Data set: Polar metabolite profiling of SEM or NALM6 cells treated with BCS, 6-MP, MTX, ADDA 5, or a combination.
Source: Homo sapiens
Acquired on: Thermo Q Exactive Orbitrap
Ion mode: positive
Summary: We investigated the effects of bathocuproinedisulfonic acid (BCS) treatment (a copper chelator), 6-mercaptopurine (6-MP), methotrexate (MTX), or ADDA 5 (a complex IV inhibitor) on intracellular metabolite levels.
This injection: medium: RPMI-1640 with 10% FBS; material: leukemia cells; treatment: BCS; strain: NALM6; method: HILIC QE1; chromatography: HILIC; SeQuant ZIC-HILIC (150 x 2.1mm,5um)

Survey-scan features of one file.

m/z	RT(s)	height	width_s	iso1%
317.050	749	9.2e4	16	-
407.019	749	6.9e4	13	-
204.050	749	6.2e4	13	-
171.028	749	5.4e4	7	-
448.362	749	4.9e4	33	-
200.164	749	4.1e4	21	-
396.076	749	4.0e4	15	-
493.093	749	3.8e4	10	-
545.964	753	1.3e5	16	-
539.992	753	5.1e4	13	-
178.061	753	4.8e4	59	-
170.092	753	4.7e4	65	-
168.011	753	4.2e4	23	-
127.061	753	4.2e4	11	-
563.977	754	2.2e5	20	31
586.993	754	1.4e5	23	25
273.167	754	6.5e4	21	-
605.002	754	4.4e4	13	-
339.055	754	4.2e4	11	-
207.076	754	4.1e4	36	-
567.962	756	5.6e4	13	-
254.120	756	4.2e4	15	-
124.124	758	2.5e5	13	-
152.056	758	2.2e5	31	-
124.094	758	1.8e5	21	-
545.980	758	1.3e5	21	-
827.920	758	6.6e4	11	-
546.968	758	4.9e4	20	-
121.028	758	4.7e4	21	-
141.089	758	4.5e4	16	-
164.045	758	4.4e4	21	-
128.107	758	4.4e4	100	-
124.082	759	8.2e5	28	-
124.096	759	2.7e5	18	-
347.072	759	1.9e5	16	-
124.102	759	1.4e5	10	-
84.055	759	7.4e4	11	-
369.053	759	5.2e4	13	-
100.076	759	5.1e4	52	-
89.034	759	5.0e4	15	-
